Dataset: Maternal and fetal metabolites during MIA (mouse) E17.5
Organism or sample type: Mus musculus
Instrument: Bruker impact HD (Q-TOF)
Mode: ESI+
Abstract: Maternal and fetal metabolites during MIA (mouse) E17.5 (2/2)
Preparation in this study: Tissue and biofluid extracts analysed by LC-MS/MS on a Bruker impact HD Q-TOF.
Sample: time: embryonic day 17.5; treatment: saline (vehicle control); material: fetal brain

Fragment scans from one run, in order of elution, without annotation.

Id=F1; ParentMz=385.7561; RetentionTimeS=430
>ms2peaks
385.7549 (rel. int. 46)
374.2657 (rel. int. 16)
373.7619 (rel. int. 18)
339.2231 (rel. int. 38)
331.2182 (rel. int. 100)
329.1960 (rel. int. 23)
315.2226 (rel. int. 13)
313.2040 (rel. int. 25)
311.1904 (rel. int. 67)
304.1891 (rel. int. 14)
303.1833 (rel. int. 13)
163.0183 (rel. int. 25)
155.0100 (rel. int. 11)
124.9995 (rel. int. 41)

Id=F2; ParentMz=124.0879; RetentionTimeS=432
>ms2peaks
124.0900 (rel. int. 100)
115.9646 (rel. int. 18)
106.0292 (rel. int. 13)
96.0437 (rel. int. 27)
80.0491 (rel. int. 17)

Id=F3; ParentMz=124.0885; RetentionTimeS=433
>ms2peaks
124.0883 (rel. int. 100)
108.0480 (rel. int. 20)
102.9540 (rel. int. 16)

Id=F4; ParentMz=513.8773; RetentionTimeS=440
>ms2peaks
478.3327 (rel. int. 45)
476.3155 (rel. int. 100)
406.7691 (rel. int. 19)
395.7669 (rel. int. 23)
395.2632 (rel. int. 36)
394.7632 (rel. int. 61)
386.7633 (rel. int. 18)
385.7615 (rel. int. 74)
333.2346 (rel. int. 19)
331.2167 (rel. int. 47)
329.2002 (rel. int. 37)
313.2064 (rel. int. 20)
311.1888 (rel. int. 20)
303.1799 (rel. int. 17)

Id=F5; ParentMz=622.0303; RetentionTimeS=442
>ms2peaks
622.0312 (rel. int. 100)
619.3563 (rel. int. 6)
558.0280 (rel. int. 3)
471.7952 (rel. int. 3)
422.7309 (rel. int. 4)
283.2574 (rel. int. 3)
265.9486 (rel. int. 5)
264.2497 (rel. int. 4)
256.0752 (rel. int. 3)
247.9352 (rel. int. 4)
184.0744 (rel. int. 18)
168.1789 (rel. int. 4)
156.0710 (rel. int. 4)
100.1092 (rel. int. 4)

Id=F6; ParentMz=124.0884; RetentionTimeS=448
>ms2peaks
124.0881 (rel. int. 100)
121.0131 (rel. int. 20)
116.9726 (rel. int. 15)
97.0620 (rel. int. 10)
96.0456 (rel. int. 12)
84.0440 (rel. int. 20)
82.9339 (rel. int. 24)

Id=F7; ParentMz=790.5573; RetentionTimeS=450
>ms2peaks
788.6174 (rel. int. 23)
788.4749 (rel. int. 6)
729.5132 (rel. int. 4)
653.5590 (rel. int. 6)
652.5458 (rel. int. 4)
650.5184 (rel. int. 4)
606.5547 (rel. int. 11)
605.5462 (rel. int. 21)
603.5349 (rel. int. 4)
478.3220 (rel. int. 5)
341.3085 (rel. int. 4)
185.0766 (rel. int. 6)
184.0755 (rel. int. 100)
125.0003 (rel. int. 12)

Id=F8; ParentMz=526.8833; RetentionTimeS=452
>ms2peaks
478.3341 (rel. int. 46)
477.3168 (rel. int. 21)
476.3151 (rel. int. 53)
395.2621 (rel. int. 25)
394.7584 (rel. int. 71)
394.7005 (rel. int. 22)
386.2579 (rel. int. 57)
385.7582 (rel. int. 100)
331.2136 (rel. int. 69)
329.1995 (rel. int. 44)
313.2071 (rel. int. 28)
311.1910 (rel. int. 22)
184.0750 (rel. int. 24)
163.0187 (rel. int. 21)

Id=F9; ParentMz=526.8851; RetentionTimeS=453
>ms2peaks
524.3316 (rel. int. 23)
504.3430 (rel. int. 22)
478.3341 (rel. int. 49)
476.3219 (rel. int. 41)
395.7680 (rel. int. 40)
395.2682 (rel. int. 46)
394.7592 (rel. int. 84)
386.2633 (rel. int. 48)
385.7619 (rel. int. 100)
331.2138 (rel. int. 55)
330.2053 (rel. int. 25)
329.1994 (rel. int. 20)
313.2086 (rel. int. 55)
311.1923 (rel. int. 47)

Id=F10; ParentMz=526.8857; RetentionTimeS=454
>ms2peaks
525.3824 (rel. int. 22)
479.3423 (rel. int. 18)
478.3393 (rel. int. 30)
476.3112 (rel. int. 51)
395.2593 (rel. int. 17)
394.7590 (rel. int. 83)
386.7635 (rel. int. 25)
386.2603 (rel. int. 57)
385.7551 (rel. int. 100)
385.3957 (rel. int. 19)
331.2180 (rel. int. 50)
330.2039 (rel. int. 17)
329.2061 (rel. int. 35)
311.1911 (rel. int. 25)

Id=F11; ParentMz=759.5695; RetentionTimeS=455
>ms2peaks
759.5784 (rel. int. 9)
757.5568 (rel. int. 5)
756.5452 (rel. int. 13)
755.5392 (rel. int. 6)
697.4752 (rel. int. 5)
696.4636 (rel. int. 2)
573.4818 (rel. int. 4)
572.4659 (rel. int. 2)
478.3394 (rel. int. 3)
185.0800 (rel. int. 5)
184.0752 (rel. int. 100)
146.9831 (rel. int. 7)
125.0000 (rel. int. 5)

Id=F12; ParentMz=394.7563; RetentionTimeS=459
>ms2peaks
392.2184 (rel. int. 51)
381.7529 (rel. int. 36)
380.3563 (rel. int. 36)
374.9498 (rel. int. 33)
367.2039 (rel. int. 41)
356.9073 (rel. int. 34)
349.1918 (rel. int. 75)
331.2049 (rel. int. 73)
321.1941 (rel. int. 56)
313.2122 (rel. int. 67)
303.1847 (rel. int. 100)
285.1802 (rel. int. 73)
258.0015 (rel. int. 33)
86.0957 (rel. int. 34)

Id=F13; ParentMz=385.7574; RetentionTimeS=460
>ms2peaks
385.7527 (rel. int. 14)
349.2401 (rel. int. 9)
338.3401 (rel. int. 21)
332.2191 (rel. int. 20)
331.2197 (rel. int. 100)
329.2012 (rel. int. 32)
314.2090 (rel. int. 9)
313.2081 (rel. int. 34)
312.1878 (rel. int. 9)
311.1922 (rel. int. 92)
303.1830 (rel. int. 14)
184.0732 (rel. int. 21)
163.0213 (rel. int. 14)
125.0009 (rel. int. 25)

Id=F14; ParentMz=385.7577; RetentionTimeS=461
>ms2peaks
385.7553 (rel. int. 54)
339.2212 (rel. int. 25)
338.3459 (rel. int. 19)
332.2247 (rel. int. 17)
331.2159 (rel. int. 96)
329.2011 (rel. int. 67)
313.2080 (rel. int. 52)
312.1935 (rel. int. 18)
311.1913 (rel. int. 100)
303.1786 (rel. int. 20)
167.1067 (rel. int. 13)
163.0199 (rel. int. 22)
125.0048 (rel. int. 21)
86.0951 (rel. int. 15)

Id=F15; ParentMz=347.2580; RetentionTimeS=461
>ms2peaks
347.2566 (rel. int. 100)
345.1911 (rel. int. 4)
329.1275 (rel. int. 7)
305.2383 (rel. int. 7)
259.2312 (rel. int. 7)
255.1580 (rel. int. 10)
231.0626 (rel. int. 8)
165.0664 (rel. int. 4)
142.9661 (rel. int. 9)
136.0615 (rel. int. 8)
97.0272 (rel. int. 9)

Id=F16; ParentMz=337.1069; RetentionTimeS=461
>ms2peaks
337.1066 (rel. int. 100)
335.3371 (rel. int. 12)
335.2206 (rel. int. 10)
321.1291 (rel. int. 8)
321.0706 (rel. int. 4)
313.9164 (rel. int. 11)
305.2537 (rel. int. 7)
279.0811 (rel. int. 7)
277.2690 (rel. int. 9)
246.8965 (rel. int. 6)
241.0330 (rel. int. 6)

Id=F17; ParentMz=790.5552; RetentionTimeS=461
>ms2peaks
788.6258 (rel. int. 32)
754.5571 (rel. int. 3)
654.5519 (rel. int. 5)
653.5624 (rel. int. 3)
651.5416 (rel. int. 4)
649.5104 (rel. int. 7)
606.5546 (rel. int. 13)
605.5541 (rel. int. 39)
603.5381 (rel. int. 5)
549.4894 (rel. int. 3)
354.3016 (rel. int. 3)
352.2860 (rel. int. 5)
185.0776 (rel. int. 4)
184.0759 (rel. int. 100)

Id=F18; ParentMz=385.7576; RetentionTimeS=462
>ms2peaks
385.7633 (rel. int. 22)
338.3434 (rel. int. 13)
332.2264 (rel. int. 19)
331.2185 (rel. int. 100)
329.2057 (rel. int. 27)
313.2070 (rel. int. 19)
311.1887 (rel. int. 68)
303.1870 (rel. int. 21)
293.1815 (rel. int. 17)
249.1376 (rel. int. 12)
181.0295 (rel. int. 12)
180.9618 (rel. int. 17)
163.0168 (rel. int. 15)
86.0963 (rel. int. 15)

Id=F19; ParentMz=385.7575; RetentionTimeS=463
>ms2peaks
385.7618 (rel. int. 62)
384.2564 (rel. int. 13)
352.2332 (rel. int. 14)
341.2037 (rel. int. 14)
338.3398 (rel. int. 15)
332.2169 (rel. int. 27)
331.2220 (rel. int. 100)
329.2039 (rel. int. 52)
313.2074 (rel. int. 37)
312.1938 (rel. int. 18)
311.1924 (rel. int. 67)
303.1905 (rel. int. 13)
216.9844 (rel. int. 15)
198.9686 (rel. int. 17)

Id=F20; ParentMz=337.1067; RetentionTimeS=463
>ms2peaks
337.1052 (rel. int. 100)
335.2131 (rel. int. 10)
308.8592 (rel. int. 9)
301.2515 (rel. int. 10)
294.9208 (rel. int. 16)
266.1066 (rel. int. 12)
261.2225 (rel. int. 9)
236.0789 (rel. int. 15)
223.1026 (rel. int. 9)
205.1986 (rel. int. 12)
205.0769 (rel. int. 11)
165.1344 (rel. int. 9)
164.0018 (rel. int. 12)
140.8975 (rel. int. 8)

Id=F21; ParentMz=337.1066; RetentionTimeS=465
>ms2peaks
337.1043 (rel. int. 100)
335.2272 (rel. int. 7)
335.1265 (rel. int. 5)
331.1678 (rel. int. 6)
322.1123 (rel. int. 5)
300.8780 (rel. int. 7)
289.3248 (rel. int. 9)
275.2778 (rel. int. 14)
272.9507 (rel. int. 7)
261.1198 (rel. int. 15)
165.1658 (rel. int. 7)
97.1016 (rel. int. 7)

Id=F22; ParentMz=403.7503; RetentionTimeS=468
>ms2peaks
403.7544 (rel. int. 23)
401.3491 (rel. int. 38)
394.7654 (rel. int. 24)
385.7610 (rel. int. 29)
365.3406 (rel. int. 21)
343.1959 (rel. int. 18)
331.2202 (rel. int. 18)
329.1964 (rel. int. 27)
311.1926 (rel. int. 100)
239.7973 (rel. int. 17)
177.1353 (rel. int. 22)
135.1149 (rel. int. 19)
111.1094 (rel. int. 17)
109.1034 (rel. int. 82)

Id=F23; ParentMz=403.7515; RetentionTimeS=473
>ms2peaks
403.7569 (rel. int. 25)
394.7692 (rel. int. 58)
386.2621 (rel. int. 26)
331.2169 (rel. int. 100)
313.1952 (rel. int. 17)
311.1838 (rel. int. 23)
300.0347 (rel. int. 15)
296.1244 (rel. int. 15)
293.1860 (rel. int. 18)
266.0056 (rel. int. 16)
203.0264 (rel. int. 16)
163.0067 (rel. int. 17)
124.9948 (rel. int. 15)
109.1008 (rel. int. 22)

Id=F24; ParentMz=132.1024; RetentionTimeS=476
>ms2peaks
132.1045 (rel. int. 100)
120.0278 (rel. int. 14)
116.9729 (rel. int. 9)
115.9625 (rel. int. 10)
111.0229 (rel. int. 54)
110.0151 (rel. int. 13)
108.9841 (rel. int. 5)
100.0175 (rel. int. 31)
92.9495 (rel. int. 9)
86.0954 (rel. int. 95)
74.9383 (rel. int. 9)

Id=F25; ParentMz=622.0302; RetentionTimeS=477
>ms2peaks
622.0294 (rel. int. 100)
619.3691 (rel. int. 13)
594.5667 (rel. int. 4)
559.1993 (rel. int. 4)
540.0021 (rel. int. 10)
415.9700 (rel. int. 5)
396.9658 (rel. int. 4)
375.9549 (rel. int. 4)
290.0042 (rel. int. 4)
264.2123 (rel. int. 4)
254.9234 (rel. int. 4)
236.8592 (rel. int. 4)
187.0910 (rel. int. 6)
117.0906 (rel. int. 4)

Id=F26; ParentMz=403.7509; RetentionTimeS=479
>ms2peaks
401.2533 (rel. int. 18)
395.2703 (rel. int. 23)
394.7625 (rel. int. 29)
385.7579 (rel. int. 63)
367.1984 (rel. int. 14)
365.2864 (rel. int. 16)
331.2214 (rel. int. 100)
329.2033 (rel. int. 48)
311.1912 (rel. int. 65)
310.1108 (rel. int. 13)
181.0554 (rel. int. 14)
161.0970 (rel. int. 15)
109.1010 (rel. int. 13)
86.0976 (rel. int. 33)

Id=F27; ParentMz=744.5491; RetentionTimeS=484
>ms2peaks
744.5480 (rel. int. 21)
742.5807 (rel. int. 9)
741.5303 (rel. int. 12)
733.5544 (rel. int. 13)
732.5587 (rel. int. 26)
696.4804 (rel. int. 7)
605.5417 (rel. int. 8)
604.5359 (rel. int. 19)
603.5359 (rel. int. 42)
577.5211 (rel. int. 6)
476.3156 (rel. int. 6)
265.2609 (rel. int. 6)
184.0743 (rel. int. 100)
146.9871 (rel. int. 8)

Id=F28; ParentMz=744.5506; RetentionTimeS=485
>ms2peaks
744.5503 (rel. int. 21)
741.5281 (rel. int. 10)
734.5662 (rel. int. 4)
733.5615 (rel. int. 10)
732.5541 (rel. int. 27)
728.5125 (rel. int. 9)
695.4646 (rel. int. 5)
605.5486 (rel. int. 5)
604.5376 (rel. int. 25)
603.5349 (rel. int. 38)
577.5196 (rel. int. 6)
265.2584 (rel. int. 5)
185.0806 (rel. int. 6)
184.0749 (rel. int. 100)

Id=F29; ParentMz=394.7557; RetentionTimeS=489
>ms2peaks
392.8026 (rel. int. 36)
390.7402 (rel. int. 36)
369.1989 (rel. int. 48)
367.1977 (rel. int. 54)
346.1931 (rel. int. 54)
331.2188 (rel. int. 100)
331.1581 (rel. int. 35)
328.1844 (rel. int. 38)
313.2079 (rel. int. 47)
268.1161 (rel. int. 36)
197.0106 (rel. int. 36)
191.0059 (rel. int. 48)
184.0741 (rel. int. 82)
174.9913 (rel. int. 43)

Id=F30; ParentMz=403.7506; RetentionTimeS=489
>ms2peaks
401.3460 (rel. int. 16)
395.2686 (rel. int. 27)
394.7672 (rel. int. 100)
385.7590 (rel. int. 33)
357.2417 (rel. int. 16)
343.1931 (rel. int. 20)
339.6844 (rel. int. 16)
331.2264 (rel. int. 17)
329.1979 (rel. int. 47)
313.2013 (rel. int. 21)
311.1954 (rel. int. 67)
300.9476 (rel. int. 14)
174.9955 (rel. int. 25)
163.1504 (rel. int. 19)

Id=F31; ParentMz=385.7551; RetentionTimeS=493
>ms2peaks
385.7590 (rel. int. 46)
383.4506 (rel. int. 31)
383.4189 (rel. int. 19)
344.2140 (rel. int. 19)
338.3445 (rel. int. 30)
331.2172 (rel. int. 53)
331.1671 (rel. int. 20)
329.2037 (rel. int. 45)
313.2072 (rel. int. 25)
312.2091 (rel. int. 18)
311.1918 (rel. int. 100)
295.1882 (rel. int. 23)
293.1920 (rel. int. 32)
163.0164 (rel. int. 37)

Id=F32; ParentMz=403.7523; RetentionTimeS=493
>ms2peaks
401.3462 (rel. int. 100)
394.7702 (rel. int. 31)
385.7547 (rel. int. 28)
351.1794 (rel. int. 17)
343.1493 (rel. int. 14)
331.2184 (rel. int. 25)
329.2010 (rel. int. 24)
311.1924 (rel. int. 33)
252.9216 (rel. int. 14)
187.0068 (rel. int. 13)
135.1196 (rel. int. 28)
128.8983 (rel. int. 12)
104.1113 (rel. int. 12)
81.0690 (rel. int. 14)

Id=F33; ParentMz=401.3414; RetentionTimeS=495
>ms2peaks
401.3410 (rel. int. 100)
399.3101 (rel. int. 9)
399.2795 (rel. int. 7)
357.2375 (rel. int. 10)
357.2137 (rel. int. 8)
343.1956 (rel. int. 7)
339.2277 (rel. int. 7)
330.1994 (rel. int. 5)
329.2004 (rel. int. 7)
308.2788 (rel. int. 6)
225.1635 (rel. int. 6)
163.0101 (rel. int. 7)
145.1027 (rel. int. 5)
86.0963 (rel. int. 6)

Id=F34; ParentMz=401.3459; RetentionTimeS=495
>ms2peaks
401.3434 (rel. int. 100)
387.2780 (rel. int. 9)
384.3332 (rel. int. 10)
383.3312 (rel. int. 11)
365.3234 (rel. int. 12)
339.2223 (rel. int. 13)
311.2021 (rel. int. 8)
259.9852 (rel. int. 7)
175.1107 (rel. int. 11)
159.1119 (rel. int. 6)
145.1035 (rel. int. 6)
123.1204 (rel. int. 6)
118.9217 (rel. int. 8)
85.0207 (rel. int. 7)

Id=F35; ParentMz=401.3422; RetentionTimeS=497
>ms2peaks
401.3401 (rel. int. 100)
383.3319 (rel. int. 9)
365.3281 (rel. int. 5)
358.0055 (rel. int. 5)
339.2215 (rel. int. 7)
259.0444 (rel. int. 4)
258.1805 (rel. int. 4)
243.1568 (rel. int. 4)
228.9790 (rel. int. 4)
218.1968 (rel. int. 4)
175.0135 (rel. int. 4)
164.1579 (rel. int. 6)
163.1496 (rel. int. 4)
149.1343 (rel. int. 6)

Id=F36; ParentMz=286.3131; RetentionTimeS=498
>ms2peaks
286.3139 (rel. int. 100)
280.9112 (rel. int. 5)
279.9021 (rel. int. 6)
261.8943 (rel. int. 6)
244.9046 (rel. int. 6)
238.8826 (rel. int. 8)
236.8842 (rel. int. 9)
230.8711 (rel. int. 7)
229.1619 (rel. int. 7)
225.9904 (rel. int. 12)
204.9337 (rel. int. 9)
117.9583 (rel. int. 6)
85.1004 (rel. int. 12)

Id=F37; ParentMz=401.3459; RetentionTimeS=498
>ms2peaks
401.3418 (rel. int. 100)
399.3143 (rel. int. 13)
399.2825 (rel. int. 9)
398.7655 (rel. int. 10)
371.2901 (rel. int. 7)
365.3199 (rel. int. 8)
339.2255 (rel. int. 15)
339.1794 (rel. int. 11)
329.2004 (rel. int. 11)
311.1920 (rel. int. 15)
239.2345 (rel. int. 7)
233.1537 (rel. int. 9)
171.1247 (rel. int. 7)
145.0990 (rel. int. 11)

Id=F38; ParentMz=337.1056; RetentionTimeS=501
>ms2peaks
337.1060 (rel. int. 100)
335.2817 (rel. int. 7)
335.1848 (rel. int. 18)
315.8480 (rel. int. 8)
310.8558 (rel. int. 13)
307.9662 (rel. int. 7)
294.9068 (rel. int. 7)
290.8904 (rel. int. 8)
246.9199 (rel. int. 8)
187.0379 (rel. int. 10)
167.1485 (rel. int. 10)
141.1241 (rel. int. 9)
125.0612 (rel. int. 13)
91.0009 (rel. int. 11)

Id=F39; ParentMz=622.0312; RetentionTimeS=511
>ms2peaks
622.0310 (rel. int. 100)
619.9393 (rel. int. 4)
619.3764 (rel. int. 10)
579.3586 (rel. int. 4)
540.0026 (rel. int. 7)
477.9780 (rel. int. 4)
475.9887 (rel. int. 10)
336.9461 (rel. int. 5)
291.9337 (rel. int. 5)
276.1301 (rel. int. 4)
249.1003 (rel. int. 4)
245.9431 (rel. int. 9)
226.9429 (rel. int. 4)
135.1172 (rel. int. 4)

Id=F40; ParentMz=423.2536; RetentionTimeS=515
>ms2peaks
402.2303 (rel. int. 24)
400.2361 (rel. int. 49)
395.2339 (rel. int. 72)
382.2289 (rel. int. 21)
378.2273 (rel. int. 15)
377.2204 (rel. int. 100)
361.2084 (rel. int. 17)
359.2120 (rel. int. 48)
341.1985 (rel. int. 20)
189.0084 (rel. int. 32)
185.0121 (rel. int. 16)
183.0531 (rel. int. 18)
176.9933 (rel. int. 21)
174.9921 (rel. int. 37)

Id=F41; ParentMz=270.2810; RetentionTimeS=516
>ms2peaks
270.2799 (rel. int. 100)
267.9272 (rel. int. 4)
252.2705 (rel. int. 4)
231.0113 (rel. int. 7)
221.1492 (rel. int. 3)
208.2200 (rel. int. 6)
207.9908 (rel. int. 4)
168.1399 (rel. int. 5)
167.1101 (rel. int. 6)
135.1132 (rel. int. 5)
125.0512 (rel. int. 5)
97.0806 (rel. int. 7)
84.0800 (rel. int. 10)

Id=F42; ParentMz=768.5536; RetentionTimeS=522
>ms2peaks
768.5496 (rel. int. 95)
754.5320 (rel. int. 13)
636.9083 (rel. int. 9)
629.5487 (rel. int. 19)
628.5402 (rel. int. 67)
627.5377 (rel. int. 100)
341.3069 (rel. int. 32)
330.2839 (rel. int. 20)
310.3195 (rel. int. 10)
283.2815 (rel. int. 9)
267.2863 (rel. int. 9)
203.1786 (rel. int. 16)
184.0751 (rel. int. 35)
125.0017 (rel. int. 12)

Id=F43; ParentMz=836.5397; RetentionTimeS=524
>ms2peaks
836.5388 (rel. int. 26)
834.6044 (rel. int. 34)
833.5865 (rel. int. 8)
655.5602 (rel. int. 8)
654.5614 (rel. int. 7)
653.5383 (rel. int. 8)
652.5468 (rel. int. 41)
651.5353 (rel. int. 77)
650.5087 (rel. int. 5)
649.5305 (rel. int. 7)
387.3047 (rel. int. 5)
184.0755 (rel. int. 100)
123.1205 (rel. int. 6)
121.1038 (rel. int. 5)

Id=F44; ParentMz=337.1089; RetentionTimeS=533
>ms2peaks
335.2203 (rel. int. 60)
335.1161 (rel. int. 69)
329.8832 (rel. int. 74)
319.2470 (rel. int. 66)
300.8040 (rel. int. 49)
294.8989 (rel. int. 71)
290.2451 (rel. int. 69)
254.2971 (rel. int. 80)
210.8727 (rel. int. 51)
195.1275 (rel. int. 71)
184.0559 (rel. int. 66)
175.1333 (rel. int. 83)
81.0696 (rel. int. 100)

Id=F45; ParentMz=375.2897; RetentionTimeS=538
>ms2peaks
375.2913 (rel. int. 100)
355.1667 (rel. int. 5)
353.9731 (rel. int. 5)
341.1596 (rel. int. 7)
333.9247 (rel. int. 6)
321.1827 (rel. int. 10)
314.8054 (rel. int. 7)
296.9141 (rel. int. 5)
295.2184 (rel. int. 5)
293.1873 (rel. int. 8)
263.1708 (rel. int. 5)
261.2381 (rel. int. 9)
189.1683 (rel. int. 6)
133.9826 (rel. int. 5)

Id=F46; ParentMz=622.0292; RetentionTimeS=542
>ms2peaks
622.0267 (rel. int. 100)
620.3856 (rel. int. 11)
619.4021 (rel. int. 5)
619.3713 (rel. int. 6)
542.8245 (rel. int. 5)
482.4053 (rel. int. 4)
475.9909 (rel. int. 5)
414.9539 (rel. int. 5)
360.2751 (rel. int. 5)
311.9563 (rel. int. 6)
289.9470 (rel. int. 5)
287.9446 (rel. int. 6)
245.9359 (rel. int. 4)
208.9555 (rel. int. 4)

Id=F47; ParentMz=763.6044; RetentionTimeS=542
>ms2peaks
763.6051 (rel. int. 7)
761.5801 (rel. int. 5)
760.5798 (rel. int. 18)
759.5721 (rel. int. 12)
186.0801 (rel. int. 5)
185.0781 (rel. int. 17)
184.0751 (rel. int. 100)
125.0002 (rel. int. 6)

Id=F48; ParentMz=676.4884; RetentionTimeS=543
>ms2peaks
676.4897 (rel. int. 95)
674.5049 (rel. int. 6)
673.5016 (rel. int. 6)
657.9173 (rel. int. 2)
632.9040 (rel. int. 2)
632.1000 (rel. int. 2)
608.1707 (rel. int. 3)
538.3638 (rel. int. 2)
337.1028 (rel. int. 2)
185.1198 (rel. int. 2)
185.0769 (rel. int. 6)
184.0751 (rel. int. 100)
133.0889 (rel. int. 2)
85.0672 (rel. int. 3)

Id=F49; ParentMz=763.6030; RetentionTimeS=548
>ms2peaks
763.6071 (rel. int. 7)
761.5781 (rel. int. 4)
760.5804 (rel. int. 12)
759.5754 (rel. int. 10)
185.0781 (rel. int. 10)
184.0749 (rel. int. 100)
125.0019 (rel. int. 4)

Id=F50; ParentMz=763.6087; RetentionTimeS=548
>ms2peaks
763.6024 (rel. int. 9)
761.5792 (rel. int. 3)
760.5806 (rel. int. 12)
759.5698 (rel. int. 8)
186.0790 (rel. int. 5)
185.0781 (rel. int. 12)
184.0751 (rel. int. 100)
125.0013 (rel. int. 4)

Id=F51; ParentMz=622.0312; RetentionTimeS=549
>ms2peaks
622.0281 (rel. int. 100)
619.3635 (rel. int. 10)
540.0073 (rel. int. 4)
477.9910 (rel. int. 7)
455.9056 (rel. int. 4)
395.9617 (rel. int. 5)
333.9373 (rel. int. 4)
331.9624 (rel. int. 5)
271.0963 (rel. int. 4)
265.9473 (rel. int. 4)
247.9336 (rel. int. 10)
204.1469 (rel. int. 4)
164.9481 (rel. int. 6)
125.9890 (rel. int. 5)

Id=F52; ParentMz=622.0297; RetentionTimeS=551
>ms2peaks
622.0276 (rel. int. 100)
620.3679 (rel. int. 6)
619.3776 (rel. int. 17)
605.1419 (rel. int. 5)
560.6550 (rel. int. 5)
477.9887 (rel. int. 10)
300.1729 (rel. int. 6)
288.8877 (rel. int. 5)
287.9465 (rel. int. 9)
247.9348 (rel. int. 7)
245.9362 (rel. int. 11)
184.0816 (rel. int. 6)
149.0284 (rel. int. 5)
87.0423 (rel. int. 10)

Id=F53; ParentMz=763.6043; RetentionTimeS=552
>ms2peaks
763.6061 (rel. int. 11)
761.5847 (rel. int. 3)
760.5749 (rel. int. 11)
759.5732 (rel. int. 7)
186.0802 (rel. int. 2)
185.0779 (rel. int. 13)
184.0754 (rel. int. 100)
125.0014 (rel. int. 4)

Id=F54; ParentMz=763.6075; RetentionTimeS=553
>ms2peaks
763.6050 (rel. int. 11)
761.5818 (rel. int. 3)
760.5784 (rel. int. 11)
759.5704 (rel. int. 7)
185.0781 (rel. int. 12)
184.0747 (rel. int. 100)
125.0013 (rel. int. 3)

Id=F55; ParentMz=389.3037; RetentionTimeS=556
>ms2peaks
389.3037 (rel. int. 100)
387.1975 (rel. int. 34)
360.7762 (rel. int. 8)
350.2246 (rel. int. 9)
349.1767 (rel. int. 8)
326.1731 (rel. int. 8)
324.9258 (rel. int. 7)
286.8550 (rel. int. 8)
258.1184 (rel. int. 8)
258.0139 (rel. int. 8)
168.0556 (rel. int. 8)
161.0504 (rel. int. 9)
128.0712 (rel. int. 11)
90.8672 (rel. int. 11)

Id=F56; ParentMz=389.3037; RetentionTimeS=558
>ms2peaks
389.3017 (rel. int. 100)
387.2111 (rel. int. 13)
387.1719 (rel. int. 5)
335.2200 (rel. int. 10)
331.2137 (rel. int. 7)
327.1581 (rel. int. 10)
243.2024 (rel. int. 6)
232.9449 (rel. int. 6)
201.0083 (rel. int. 10)
198.9321 (rel. int. 8)
194.9828 (rel. int. 5)
155.0888 (rel. int. 7)
117.0916 (rel. int. 12)
115.9633 (rel. int. 10)

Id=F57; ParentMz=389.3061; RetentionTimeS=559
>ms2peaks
389.3009 (rel. int. 100)
387.2011 (rel. int. 22)
376.7515 (rel. int. 9)
341.1946 (rel. int. 20)
307.1093 (rel. int. 11)
282.8618 (rel. int. 8)
229.9307 (rel. int. 9)
215.1001 (rel. int. 14)
203.1356 (rel. int. 10)
203.0539 (rel. int. 10)
197.0356 (rel. int. 10)
151.1161 (rel. int. 7)
149.0192 (rel. int. 13)
113.1320 (rel. int. 10)

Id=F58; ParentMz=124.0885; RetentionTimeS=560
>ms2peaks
124.0898 (rel. int. 100)
121.0197 (rel. int. 7)
116.9755 (rel. int. 6)
115.9611 (rel. int. 9)
107.0567 (rel. int. 8)

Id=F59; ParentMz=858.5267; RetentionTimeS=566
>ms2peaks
858.5243 (rel. int. 73)
855.5614 (rel. int. 12)
855.4684 (rel. int. 13)
854.4686 (rel. int. 18)
677.5446 (rel. int. 18)
674.5228 (rel. int. 14)
673.5262 (rel. int. 29)
652.5466 (rel. int. 26)
651.5362 (rel. int. 29)
600.5112 (rel. int. 42)
599.5109 (rel. int. 72)
305.9819 (rel. int. 21)
207.9997 (rel. int. 100)
184.0737 (rel. int. 28)

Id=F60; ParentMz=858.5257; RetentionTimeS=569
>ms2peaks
858.5186 (rel. int. 65)
856.4759 (rel. int. 20)
855.4634 (rel. int. 24)
677.5529 (rel. int. 13)
674.5317 (rel. int. 15)
652.4953 (rel. int. 12)
651.5327 (rel. int. 15)
600.5150 (rel. int. 39)
599.5067 (rel. int. 100)
306.0103 (rel. int. 14)
305.9790 (rel. int. 24)
208.0005 (rel. int. 66)
184.0738 (rel. int. 34)
120.9659 (rel. int. 15)
